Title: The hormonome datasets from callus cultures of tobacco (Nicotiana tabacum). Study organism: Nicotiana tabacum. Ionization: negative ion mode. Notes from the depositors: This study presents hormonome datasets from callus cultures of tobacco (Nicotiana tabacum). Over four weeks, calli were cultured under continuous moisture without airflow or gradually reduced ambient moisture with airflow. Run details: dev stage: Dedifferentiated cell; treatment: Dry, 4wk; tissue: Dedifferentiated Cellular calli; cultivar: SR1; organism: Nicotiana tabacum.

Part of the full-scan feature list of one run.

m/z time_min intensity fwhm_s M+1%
289.051 6.08 6.0e3 5 -
289.112 6.11 1.9e3 4 -
291.182 6.12 2.2e4 5 -
291.127 6.19 2.6e3 3 -
289.037 6.20 1.4e3 3 -
290.988 6.21 1.6e3 5 -
289.139 6.22 2.9e3 6 -
289.148 6.22 2.7e3 5 -
289.049 6.23 1.1e3 3 -
291.008 6.29 1.2e3 2 -
289.075 6.32 1.8e4 11 -
291.054 6.33 8.3e3 10 -
289.113 6.34 1.3e4 5 -
291.182 6.37 6.3e3 7 -
289.157 6.38 5.9e3 6 -
291.145 6.40 2.7e4 12 -
289.061 6.41 2.6e4 6 -
291.091 6.43 1.5e5 8 -
291.109 6.46 3.7e4 14 -
291.063 6.50 5.5e3 4 -
291.171 6.51 6.1e3 3 -
289.166 6.52 4.4e5 13 -
291.047 6.52 1.1e4 2 -
289.051 6.54 1.8e5 11 -
291.135 6.55 1.0e7 6 -
289.120 6.57 5.1e4 11 -
291.073 6.62 9.2e3 2 -
289.153 6.63 2.3e3 2 -
291.047 6.64 8.5e3 4 -
291.197 6.66 3.5e3 6 -
289.130 6.68 2.8e5 6 -
289.093 6.70 8.1e4 8 -
291.099 6.70 7.4e4 5 -
289.039 6.74 2.8e3 5 -
289.180 6.75 1.4e3 3 -
291.125 6.79 2.1e3 6 -
291.096 6.84 3.4e5 5 -
289.113 6.85 1.4e4 6 -
291.067 6.87 4.1e4 4 -
289.083 6.87 7.1e4 6 -
291.145 6.89 3.3e4 7 -
289.157 6.91 1.5e3 3 -
289.039 6.93 1.7e3 3 -
289.180 6.93 1.3e3 2 -
291.072 6.98 4.7e3 11 -
291.197 7.01 1.9e3 4 -
291.124 7.03 1.9e3 6 -
289.075 7.06 3.0e4 8 -
291.124 7.07 1.9e3 5 -
291.182 7.07 9.1e3 11 -
291.051 7.10 7.2e3 9 -
289.112 7.11 2.1e3 2 -
291.145 7.12 3.6e4 12 -
291.135 7.12 3.1e4 8 -
291.091 7.15 1.6e5 7 -
289.166 7.15 1.8e5 12 -
290.988 7.17 1.7e3 12 -
291.123 7.19 2.3e3 5 -
289.130 7.24 2.0e5 8 -
291.099 7.27 1.1e5 6 -
289.062 7.29 1.5e4 33 -
289.148 7.30 2.5e3 12 -
289.084 7.33 9.5e4 5 -
291.126 7.35 2.9e3 6 -
290.953 7.35 2.7e3 4 -
289.120 7.35 8.4e4 5 -
289.093 7.36 2.2e5 6 -
290.988 7.37 1.7e3 8 -
291.160 7.40 2.5e3 12 -
289.036 7.40 2.2e3 3 -
291.091 7.46 1.6e5 5 -
289.102 7.47 2.6e3 4 -
289.112 7.48 5.1e3 4 -
289.157 7.49 3.8e3 2 -
289.049 7.49 3.2e3 4 -
291.073 7.49 4.1e3 10 -
137.061 7.52 3.4e3 3 -
141.019 7.53 1.9e4 71 -
141.031 7.55 3.3e3 9 -
137.097 7.59 7.6e2 2 -
141.067 7.60 7.6e2 6 -
140.986 7.63 2.9e4 8 -
137.020 7.65 7.3e4 8 -
141.017 7.67 2.8e4 29 -
137.029 7.67 3.4e3 8 -
137.027 7.68 3.0e3 7 -
141.031 7.70 2.7e3 9 -
137.036 7.72 2.3e3 3 -
137.097 7.74 1.2e3 10 -
136.999 7.74 1.2e3 2 -
140.986 7.74 2.9e4 19 -
137.036 7.77 2.6e3 3 -
141.067 7.78 8.0e2 7 -
137.036 7.85 2.4e3 4 -
137.040 7.85 7.5e2 3 -
137.061 7.87 1.1e4 12 -
141.092 7.91 2.5e4 8 -
137.035 7.93 2.4e3 4 -
137.065 7.93 6.2e2 5 -
137.019 7.95 3.0e3 2 -
